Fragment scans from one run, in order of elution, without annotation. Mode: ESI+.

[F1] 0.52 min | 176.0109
156.0284 : 48 / 146.0116 : 159 / 126.0029 : 97 / 125.0128 : 219 / 120.9669 : 75 / 116.0069 : 224 / 108.0700 : 123 / 105.0027 : 44 / 104.0174 : 534 / 104.0030 : 231 / 101.0000 : 58 / 96.0005 : 177 / 95.0093 : 999 / 94.9492 : 64 / 86.9940 : 111 / 86.0773 : 123 / 86.0060 : 302 / 77.9872 : 78

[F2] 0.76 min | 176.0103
146.0081 : 36 / 133.0509 : 38 / 125.0128 : 186 / 117.9931 : 42 / 116.0071 : 174 / 109.9758 : 62 / 107.0023 : 72 / 104.0139 : 569 / 96.0057 : 71 / 95.0100 : 999 / 93.1238 : 73 / 87.0745 : 36 / 86.9972 : 89 / 86.0050 : 146

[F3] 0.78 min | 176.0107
125.0106 : 31 / 116.0081 : 244 / 113.0216 : 79 / 108.0126 : 80 / 104.0150 : 411 / 99.0031 : 57 / 97.0039 : 81 / 95.9993 : 306 / 95.0098 : 999 / 87.9869 : 59 / 87.0584 : 60 / 86.9907 : 128 / 86.0061 : 239 / 77.9876 : 60 / 76.9996 : 81

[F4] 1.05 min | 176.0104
156.9832 : 133 / 116.0029 : 134 / 107.1103 : 101 / 106.9980 : 89 / 106.0145 : 167 / 104.0140 : 498 / 96.9943 : 122 / 96.0055 : 114 / 95.0090 : 999 / 86.9945 : 166 / 86.0043 : 116 / 77.9867 : 84

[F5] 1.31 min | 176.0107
125.0074 : 70 / 118.0002 : 115 / 116.0058 : 247 / 109.9876 : 70 / 108.0110 : 73 / 105.0111 : 70 / 104.0144 : 215 / 97.9997 : 103 / 97.0042 : 63 / 95.0103 : 999 / 86.0042 : 299 / 77.9858 : 49 / 77.9311 : 60

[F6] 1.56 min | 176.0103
146.0066 : 77 / 143.0355 : 54 / 138.9943 : 82 / 125.0097 : 246 / 117.0062 : 174 / 116.1212 : 120 / 116.0077 : 250 / 109.9902 : 66 / 105.0126 : 73 / 104.0140 : 105 / 103.9862 : 95 / 98.0722 : 61 / 96.0042 : 171 / 95.0097 : 999 / 87.9930 : 121 / 86.0029 : 148

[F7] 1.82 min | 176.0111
125.0126 : 194 / 118.9931 : 91 / 116.0060 : 217 / 105.0053 : 74 / 104.0147 : 999 / 102.9526 : 99 / 95.9978 : 202 / 95.0073 : 285 / 86.9924 : 87 / 86.0028 : 294 / 78.0020 : 87 / 76.9991 : 71

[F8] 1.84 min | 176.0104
156.9725 : 115 / 146.0097 : 228 / 125.0082 : 155 / 120.9615 : 68 / 116.0061 : 447 / 113.0226 : 172 / 107.0035 : 141 / 104.0130 : 441 / 101.0020 : 84 / 95.9963 : 88 / 95.0089 : 999 / 94.9040 : 82 / 86.9926 : 53 / 86.0052 : 263 / 76.9979 : 89

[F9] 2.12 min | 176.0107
146.1582 : 90 / 125.0113 : 60 / 116.9932 : 73 / 116.0075 : 268 / 115.0547 : 74 / 104.0154 : 622 / 103.9890 : 57 / 95.9999 : 216 / 95.0101 : 999 / 86.0053 : 87

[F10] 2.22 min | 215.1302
153.9930 : 48 / 146.0059 : 251 / 137.1693 : 65 / 125.0101 : 422 / 118.9934 : 59 / 117.0086 : 37 / 116.0075 : 379 / 111.0792 : 57 / 109.0650 : 123 / 104.0147 : 514 / 101.9406 : 45 / 98.9859 : 178 / 96.0082 : 176 / 95.0094 : 999 / 94.9784 : 63 / 86.0071 : 92 / 85.9949 : 61 / 76.9912 : 50

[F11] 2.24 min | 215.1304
159.0758 : 46 / 147.0046 : 44 / 146.0068 : 362 / 125.1674 : 42 / 125.0117 : 70 / 118.9914 : 52 / 117.0039 : 96 / 116.0043 : 213 / 107.0013 : 142 / 105.0178 : 64 / 104.0135 : 495 / 97.9934 : 52 / 97.9656 : 42 / 95.9985 : 47 / 95.0089 : 999 / 94.9866 : 56 / 86.0033 : 260 / 77.0002 : 57

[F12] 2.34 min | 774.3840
774.3768 : 999 / 758.3470 : 104 / 757.3464 : 329 / 756.3624 : 220 / 661.2910 : 89 / 628.3054 : 97 / 440.2455 : 99 / 432.1818 : 100 / 335.1365 : 96 / 312.1915 : 95 / 294.1852 : 207 / 275.1059 : 100 / 230.1130 : 145 / 221.0948 : 106 / 211.1422 : 146 / 183.1480 : 322 / 136.0767 : 165 / 119.0804 : 143

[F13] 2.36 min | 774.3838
774.3779 : 999 / 758.3535 : 81 / 757.3514 : 268 / 756.3680 : 145 / 746.3834 : 100 / 739.3276 : 72 / 440.2520 : 82 / 415.1583 : 62 / 335.1390 : 137 / 294.1823 : 137 / 263.1378 : 92 / 230.1132 : 107 / 221.0922 : 86 / 211.1433 : 216 / 195.0765 : 74 / 183.1495 : 366 / 136.0754 : 215 / 87.0552 : 79

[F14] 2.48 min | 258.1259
201.1074 : 68 / 187.1240 : 86 / 185.0574 : 85 / 185.0340 : 71 / 184.0752 : 999 / 157.0834 : 157 / 156.0814 : 443 / 155.0623 : 383 / 154.0577 : 143 / 146.0711 : 92 / 145.0650 : 172 / 144.0836 : 300 / 133.0777 : 68 / 130.0731 : 151 / 129.0680 : 781 / 128.0660 : 231 / 115.0482 : 91 / 95.0831 : 132

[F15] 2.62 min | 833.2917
565.2063 : 48 / 345.1341 : 82 / 275.0882 : 31 / 258.0839 : 114 / 257.0804 : 999 / 229.0848 : 145 / 221.0793 : 55 / 215.0685 : 51 / 191.0722 : 25 / 190.0577 : 22 / 189.0534 : 305 / 187.0375 : 102 / 179.0697 : 45 / 175.0392 : 29 / 173.0590 : 23 / 159.0446 : 71

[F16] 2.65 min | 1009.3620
667.2381 : 25 / 580.2258 : 25 / 579.2225 : 56 / 360.1513 : 22 / 359.1481 : 116 / 275.0886 : 58 / 258.0847 : 110 / 257.0798 : 999 / 239.0931 : 41 / 230.0851 : 23 / 229.0839 : 185 / 221.0816 : 68 / 215.0695 : 41 / 189.0547 : 179 / 187.0370 : 64 / 179.0690 : 65 / 175.0384 : 36 / 159.0419 : 24

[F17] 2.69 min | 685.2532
275.0866 : 86 / 258.0868 : 136 / 257.0814 : 999 / 239.0851 : 53 / 229.0867 : 70 / 217.0852 : 51 / 216.0702 : 51 / 215.0755 : 107 / 203.0744 : 48 / 203.0341 : 96 / 191.0619 : 45 / 190.0564 : 97 / 189.0544 : 791 / 187.0738 : 126 / 187.0407 : 153 / 177.0997 : 47 / 173.0610 : 87 / 159.0456 : 67

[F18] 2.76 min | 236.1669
236.1658 : 252 / 222.0425 : 90 / 201.1594 : 58 / 159.1215 : 90 / 152.1031 : 434 / 151.0754 : 61 / 150.0902 : 46 / 140.9862 : 68 / 121.0641 : 999 / 105.0449 : 534 / 103.0532 : 595 / 95.0438 : 164 / 93.0687 : 221 / 92.0578 : 112 / 91.0555 : 398 / 77.0402 : 141

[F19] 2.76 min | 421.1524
359.1115 : 178 / 353.1022 : 209 / 309.0737 : 441 / 300.0827 : 141 / 299.0941 : 304 / 281.0842 : 175 / 273.0751 : 562 / 257.0814 : 999 / 256.0728 : 225 / 255.0652 : 660 / 241.0871 : 262 / 239.0673 : 411 / 229.0850 : 183 / 227.0728 : 561 / 211.0755 : 305 / 189.0560 : 323 / 131.0487 : 489 / 109.1001 : 148

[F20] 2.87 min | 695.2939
421.1475 : 221 / 403.1482 : 156 / 360.1153 : 260 / 359.1082 : 863 / 327.0866 : 567 / 310.0863 : 154 / 309.0747 : 408 / 299.0903 : 161 / 287.0773 : 166 / 281.0887 : 177 / 273.0740 : 317 / 257.0792 : 934 / 255.0705 : 323 / 229.0897 : 150 / 181.8597 : 194 / 127.0740 : 999 / 113.0600 : 155 / 95.0509 : 350

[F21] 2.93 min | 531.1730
453.1542 : 161 / 421.1217 : 70 / 393.1325 : 123 / 389.1008 : 56 / 377.1357 : 62 / 371.0981 : 39 / 351.1270 : 43 / 349.1420 : 35 / 345.1111 : 283 / 329.0745 : 40 / 305.1212 : 53 / 303.1026 : 34 / 256.0873 : 53 / 190.0937 : 120 / 189.0907 : 999 / 171.0816 : 49 / 161.0958 : 107 / 79.0215 : 200

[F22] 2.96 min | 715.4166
443.3002 : 84 / 425.2887 : 145 / 300.2610 : 89 / 299.2582 : 999 / 281.2466 : 560 / 263.2386 : 230 / 253.2512 : 89 / 245.2251 : 86 / 165.1263 : 82 / 163.0609 : 223 / 155.1421 : 93 / 151.1105 : 93 / 141.1262 : 134 / 123.1169 : 87 / 97.1008 : 148 / 97.0287 : 93 / 83.0848 : 109 / 81.0692 : 138

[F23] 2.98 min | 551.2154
421.1477 : 446 / 385.1286 : 183 / 360.1174 : 148 / 359.1130 : 999 / 353.1017 : 167 / 341.1016 : 150 / 327.0873 : 594 / 309.0757 : 240 / 299.0928 : 326 / 281.0793 : 226 / 273.0764 : 859 / 257.0808 : 900 / 256.0677 : 161 / 255.0641 : 734 / 239.0728 : 165 / 229.0841 : 147 / 131.0688 : 285 / 113.0599 : 316

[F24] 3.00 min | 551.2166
421.1512 : 488 / 385.1314 : 185 / 360.1138 : 142 / 359.1102 : 763 / 327.0851 : 479 / 309.0747 : 237 / 299.0938 : 279 / 281.0826 : 265 / 279.2346 : 167 / 273.0746 : 562 / 258.0844 : 144 / 257.0818 : 845 / 256.0668 : 393 / 255.0662 : 999 / 239.0744 : 288 / 227.0692 : 250 / 131.0694 : 240 / 113.0578 : 305

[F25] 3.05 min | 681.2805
551.2049 : 170 / 422.1432 : 142 / 421.1407 : 143 / 385.1324 : 183 / 360.1143 : 184 / 359.1136 : 999 / 327.0903 : 255 / 309.0758 : 393 / 299.0863 : 113 / 281.0792 : 171 / 273.0795 : 330 / 267.1050 : 114 / 257.0800 : 577 / 255.0649 : 263 / 229.0836 : 104 / 131.0698 : 281 / 113.0598 : 363 / 95.0489 : 393

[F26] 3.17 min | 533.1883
456.1704 : 170 / 455.1714 : 624 / 437.1634 : 306 / 411.1835 : 212 / 395.1451 : 368 / 383.1086 : 183 / 347.1284 : 198 / 323.0926 : 480 / 307.0954 : 176 / 275.0737 : 156 / 249.0921 : 165 / 233.0812 : 214 / 205.0837 : 356 / 191.1070 : 999 / 174.0983 : 170 / 173.0970 : 963 / 155.0854 : 248 / 79.0222 : 694

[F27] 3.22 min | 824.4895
454.6578 : 56 / 434.1028 : 60 / 424.2463 : 340 / 424.2144 : 112 / 423.2362 : 999 / 423.1831 : 45 / 422.0450 : 58 / 417.2597 : 39 / 398.1395 : 52 / 348.1823 : 43 / 315.1188 : 48 / 259.0717 : 40 / 249.0409 : 51 / 240.1230 : 40 / 239.1252 : 206 / 230.0865 : 38 / 202.0650 : 41 / 121.0636 : 48

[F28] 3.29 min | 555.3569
251.1640 : 999 / 234.1579 : 124 / 233.1535 : 723 / 195.1008 : 221 / 187.1460 : 120 / 183.0998 : 149 / 177.0907 : 316 / 163.0742 : 133 / 159.0806 : 158 / 149.0960 : 116 / 145.1020 : 158 / 133.1008 : 198 / 131.0845 : 236 / 119.0846 : 127 / 109.1004 : 275 / 105.0698 : 242 / 93.0692 : 123 / 91.0554 : 175

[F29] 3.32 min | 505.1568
396.1195 : 163 / 395.1134 : 829 / 335.0915 : 349 / 331.0607 : 404 / 320.0642 : 170 / 313.0461 : 233 / 304.0800 : 138 / 288.0726 : 340 / 287.0700 : 999 / 286.0566 : 190 / 276.0756 : 195 / 260.0866 : 754 / 259.0699 : 625 / 232.0915 : 290 / 231.0805 : 600 / 131.0470 : 575 / 117.0707 : 128 / 79.0217 : 725

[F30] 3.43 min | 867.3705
593.2342 : 162 / 551.2112 : 500 / 386.1306 : 153 / 385.1313 : 190 / 359.1125 : 999 / 341.1050 : 182 / 281.0767 : 399 / 257.0798 : 381 / 187.0981 : 818 / 169.0876 : 165 / 143.0737 : 156 / 131.0712 : 152 / 127.0748 : 151 / 113.0594 : 578 / 110.0655 : 216 / 109.0678 : 620 / 95.0491 : 385 / 83.0491 : 382

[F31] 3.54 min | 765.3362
489.1792 : 81 / 421.1471 : 114 / 360.1118 : 94 / 359.1102 : 196 / 327.0810 : 291 / 299.0908 : 93 / 297.0721 : 94 / 295.0945 : 84 / 257.0854 : 213 / 255.0652 : 103 / 241.0806 : 92 / 216.1296 : 290 / 215.1273 : 999 / 131.0703 : 93 / 127.0740 : 90 / 109.0658 : 283 / 95.0449 : 165 / 83.0516 : 237

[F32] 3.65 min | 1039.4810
566.2379 : 152 / 565.2314 : 624 / 551.2140 : 236 / 547.2079 : 148 / 503.1960 : 263 / 421.1498 : 262 / 401.1567 : 129 / 360.1129 : 127 / 359.1113 : 761 / 327.0884 : 130 / 257.0782 : 187 / 215.1277 : 999 / 197.1187 : 147 / 131.0695 : 130 / 127.0753 : 994 / 113.0599 : 474 / 109.0642 : 596 / 95.0485 : 250

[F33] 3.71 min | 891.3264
819.2692 : 127 / 818.2543 : 110 / 817.2546 : 220 / 815.2993 : 116 / 797.3049 : 110 / 791.2489 : 123 / 773.2554 : 203 / 759.2382 : 101 / 757.2194 : 133 / 741.2380 : 204 / 553.1851 : 187 / 493.1676 : 95 / 435.1385 : 193 / 315.1000 : 99 / 176.1152 : 143 / 175.1111 : 999 / 173.0970 : 307 / 157.1029 : 96

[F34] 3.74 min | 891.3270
873.3168 : 188 / 820.2646 : 103 / 819.2585 : 166 / 818.2561 : 219 / 817.2509 : 406 / 773.2574 : 182 / 713.2338 : 169 / 609.2441 : 145 / 453.1503 : 156 / 451.1711 : 271 / 435.1457 : 231 / 383.1114 : 240 / 375.1272 : 104 / 323.0914 : 148 / 189.0919 : 230 / 176.1147 : 199 / 175.1107 : 999 / 173.0943 : 273

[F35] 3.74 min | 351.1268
319.0988 : 205 / 305.0855 : 114 / 292.0980 : 144 / 290.0837 : 171 / 289.0864 : 999 / 274.0613 : 178 / 261.0913 : 355 / 259.0784 : 463 / 246.0619 : 312 / 234.0656 : 160 / 232.0760 : 161 / 231.0805 : 641 / 218.0721 : 169 / 203.0857 : 492 / 202.0776 : 769 / 189.0672 : 237 / 185.0581 : 346 / 135.0434 : 520

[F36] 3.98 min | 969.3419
454.1561 : 71 / 453.1560 : 367 / 439.1769 : 82 / 421.1280 : 53 / 393.1350 : 119 / 383.1176 : 40 / 377.1397 : 83 / 375.1181 : 40 / 351.1241 : 66 / 345.1128 : 156 / 331.1335 : 48 / 323.0927 : 44 / 190.0939 : 151 / 189.0909 : 999 / 176.1152 : 42 / 175.1112 : 450 / 161.0962 : 75 / 147.0796 : 68

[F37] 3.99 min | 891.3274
874.2981 : 68 / 819.2623 : 62 / 453.1535 : 110 / 451.1733 : 124 / 439.1738 : 197 / 383.1145 : 103 / 375.1188 : 79 / 363.1539 : 117 / 335.0946 : 60 / 331.1360 : 98 / 323.0932 : 105 / 307.0946 : 66 / 265.0815 : 55 / 263.0704 : 64 / 189.0889 : 302 / 176.1117 : 104 / 175.1117 : 999 / 173.0941 : 67

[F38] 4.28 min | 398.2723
340.2272 : 68 / 283.1859 : 70 / 282.1832 : 157 / 255.1734 : 64 / 254.1633 : 104 / 253.1619 : 185 / 207.1199 : 166 / 206.1171 : 999 / 204.1025 : 64 / 199.1120 : 79 / 187.1151 : 98 / 162.0520 : 122 / 138.0908 : 583 / 119.0844 : 68 / 105.0689 : 77 / 97.0464 : 68 / 96.0444 : 451 / 95.0527 : 81

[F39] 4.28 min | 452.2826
452.2762 : 277 / 269.0814 : 27 / 229.1005 : 125 / 228.0986 : 999 / 179.1029 : 34

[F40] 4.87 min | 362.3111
285.3017 : 160 / 284.2915 : 999 / 284.2184 : 24 / 153.9572 : 50 / 128.1049 : 37 / 116.1105 : 44 / 102.0891 : 44 / 80.0240 : 33 / 79.0212 : 218

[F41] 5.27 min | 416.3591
339.3441 : 145 / 338.3421 : 999 / 321.3176 : 209 / 304.3104 : 37 / 303.3074 : 86 / 296.2987 : 39 / 209.1924 : 36 / 198.1871 : 39 / 184.1717 : 36 / 149.1317 : 48 / 142.1202 : 37 / 135.1176 : 52 / 128.1111 : 38 / 125.0933 : 50 / 123.1205 : 36 / 83.0861 : 93 / 79.0542 : 52 / 79.0213 : 828

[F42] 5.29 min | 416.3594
340.3978 : 80 / 339.3400 : 68 / 338.3450 : 999 / 338.2160 : 87 / 321.3080 : 293 / 303.3125 : 157 / 226.2196 : 298 / 184.1731 : 76 / 142.1262 : 203 / 135.1157 : 88 / 114.0945 : 70 / 109.1002 : 70 / 97.0645 : 80 / 95.0866 : 92 / 83.0825 : 166 / 81.0696 : 93 / 81.0148 : 66 / 79.0215 : 855

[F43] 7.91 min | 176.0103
152.9939 : 80 / 146.0056 : 150 / 125.0103 : 215 / 116.9922 : 60 / 116.0890 : 187 / 116.0061 : 548 / 107.0804 : 71 / 104.0641 : 35 / 104.0140 : 735 / 103.9228 : 55 / 95.1294 : 65 / 95.0086 : 999 / 86.9932 : 79 / 86.0042 : 354 / 79.0225 : 85 / 78.9947 : 73

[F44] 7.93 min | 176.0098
156.9858 : 28 / 125.0113 : 108 / 118.0020 : 30 / 117.0038 : 39 / 116.0064 : 165 / 108.0095 : 46 / 107.9921 : 37 / 104.0126 : 287 / 97.0052 : 67 / 95.9991 : 110 / 95.0096 : 999 / 92.9481 : 29 / 86.9923 : 128 / 86.0032 : 123 / 85.8941 : 25 / 78.9964 : 38 / 77.9804 : 32

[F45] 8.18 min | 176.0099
160.0990 : 69 / 125.0116 : 117 / 116.0055 : 56 / 108.9928 : 94 / 104.0153 : 106 / 103.9965 : 120 / 95.9989 : 290 / 95.0811 : 56 / 95.0084 : 999 / 86.9932 : 79 / 86.0025 : 291

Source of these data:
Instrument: Maxis II HD Bruker q-TOF
Preparation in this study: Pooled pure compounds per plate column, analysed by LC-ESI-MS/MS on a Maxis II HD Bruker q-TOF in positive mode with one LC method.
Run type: standard
Title: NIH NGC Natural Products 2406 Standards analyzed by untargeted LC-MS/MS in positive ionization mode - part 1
